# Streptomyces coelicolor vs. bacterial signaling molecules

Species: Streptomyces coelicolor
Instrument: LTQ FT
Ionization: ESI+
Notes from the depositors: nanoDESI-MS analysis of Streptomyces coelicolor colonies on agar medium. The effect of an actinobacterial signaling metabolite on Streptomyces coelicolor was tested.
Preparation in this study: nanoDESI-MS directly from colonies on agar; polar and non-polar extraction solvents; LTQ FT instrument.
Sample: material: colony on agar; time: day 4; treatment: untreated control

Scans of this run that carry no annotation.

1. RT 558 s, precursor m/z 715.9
283.1:3 284.3:2 315.5:3 319.2:100 320.2:14 383.4:2 396.3:2 397.2:88 398.3:17 401.2:58 402.2:12 484.4:2 514.4:2 515.4:57 516.4:12 519.3:11 520.4:3 596.3:4 597.3:75 598.4:15 697.5:3 698.3:1

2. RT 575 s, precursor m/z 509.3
329.1:11 330.1:1 364.1:2 365.1:4 392.3:100 475.1:12 476.1:2 491.1:8 492.2:2

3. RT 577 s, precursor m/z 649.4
325.1:20 407.2:11 447.3:13 449.3:13 461.2:11 477.3:18 489.3:15 504.3:12 507.2:80 508.3:21 522.3:11 549.4:13 550.4:12 567.3:12 574.4:16 589.3:51 590.4:12 603.3:42 604.3:19 606.2:27 631.3:100 632.2:43

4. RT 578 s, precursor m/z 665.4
423.2:11 441.1:15 442.1:19 476.3:11 480.2:11 484.3:16 493.2:24 520.2:16 523.2:100 524.3:20 538.3:25 550.3:18 567.4:21 590.3:30 605.3:86 606.4:23 619.3:51 620.3:21 622.1:21 646.2:25 647.2:89 648.3:39

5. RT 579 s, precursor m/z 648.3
311.0:4 383.1:4 423.2:16 437.1:9 454.4:7 465.2:42 480.2:100 481.2:18 496.3:3 503.2:13 504.4:8 505.3:13 510.4:2 577.3:9 587.3:18 603.3:13 604.3:14 605.6:3 606.2:10 607.3:4 629.2:32 630.3:29

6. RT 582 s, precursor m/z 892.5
477.9:56 479.1:11 669.8:100 670.8:14 706.2:4 708.3:2 722.2:3 744.0:2 744.9:9 760.0:10 761.0:2 763.1:4 774.3:3 775.4:4 819.1:5 831.1:7 832.2:5 845.9:2 847.0:2 873.1:7 873.6:10 874.3:18

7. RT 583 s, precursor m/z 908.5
493.9:100 495.0:13 509.4:2 565.4:3 566.2:4 668.1:6 684.8:2 685.8:59 687.0:11 716.9:2 745.3:7 746.2:5 760.2:4 761.2:26 775.9:6 779.1:11 787.2:7 846.9:2 863.2:4 888.9:5 890.2:18 891.1:12

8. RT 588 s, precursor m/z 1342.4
909.1:10 927.1:28 980.3:23 996.2:24 1018.1:51 1019.3:26 1098.2:100 1099.1:38 1157.1:10 1194.0:20 1194.5:14 1195.1:18 1195.8:8 1244.4:11 1267.3:15 1268.1:30 1269.1:27 1297.4:8 1313.5:8 1322.5:11 1323.0:9 1324.2:10

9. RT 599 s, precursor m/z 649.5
325.1:18 449.2:12 461.3:8 464.3:9 475.2:8 477.1:12 489.3:19 504.3:6 507.2:98 508.3:24 522.4:8 549.3:9 550.4:7 574.3:12 589.4:36 590.4:14 603.4:29 604.4:14 606.2:24 630.3:10 631.4:100 632.4:25

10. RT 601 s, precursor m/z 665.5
441.1:22 442.1:27 476.2:14 480.3:13 493.2:17 520.2:13 523.2:100 524.3:19 538.2:14 549.3:11 550.4:17 567.4:16 590.3:25 604.2:11 605.3:66 606.3:25 619.3:43 620.3:21 622.1:43 646.1:34 647.2:100 648.2:43

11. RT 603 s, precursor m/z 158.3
70.9:1 72.9:2 73.9:14 75.0:7 96.9:2 97.8:2 98.8:6 100.0:1 101.9:2 111.9:20 112.9:57 113.9:100 114.8:4 130.8:3 132.0:5 139.0:4 140.1:1 141.0:1

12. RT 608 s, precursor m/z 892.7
477.9:45 479.0:7 652.1:7 668.9:4 669.9:100 671.0:23 745.0:12 759.9:14 761.0:3 772.2:4 774.2:5 775.0:4 775.6:4 819.0:6 831.2:5 832.0:4 848.3:4 849.3:4 873.0:9 874.0:17 874.8:3 875.5:7

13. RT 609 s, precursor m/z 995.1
364.2:3 475.2:71 476.1:15 509.1:3 541.1:100 542.2:24 543.1:12 579.2:3 652.1:4 813.2:43 814.3:18 815.2:3 848.1:4 876.1:9 877.1:4 878.0:4 921.3:4 950.0:3 975.2:17 976.0:7 976.8:7 977.5:7

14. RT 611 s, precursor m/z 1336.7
828.4:5 995.2:9 1012.2:100 1013.2:38 1030.4:7 1175.1:5 1187.8:5 1188.8:6 1189.6:10 1190.1:7 1217.5:7 1223.9:6 1238.3:7 1246.8:4 1261.6:10 1262.2:7 1265.9:4 1275.4:6 1291.2:9 1298.5:4 1301.0:5 1306.9:6

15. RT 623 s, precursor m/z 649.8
319.1:12 325.1:17 447.2:13 449.2:16 461.2:16 469.3:13 477.2:12 487.0:11 489.2:18 504.2:11 507.2:71 508.3:17 550.4:16 567.3:14 574.3:21 589.3:41 590.3:18 603.4:50 604.4:16 606.1:30 631.3:100 632.3:32

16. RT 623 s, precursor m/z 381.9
118.0:13 139.9:3 191.1:9 200.9:4 239.2:100 264.0:6 338.2:6 363.2:16 364.2:30 365.0:21 365.9:13

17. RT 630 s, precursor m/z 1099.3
684.1:2 685.0:22 686.0:2 730.0:12 819.9:3 859.1:3 877.0:13 918.4:3 919.2:3 930.1:3 936.2:2 950.9:7 952.0:100 953.1:12 967.2:3 970.0:3 1024.4:3 1062.1:2 1068.4:2 1080.3:12 1081.2:7 1082.2:4
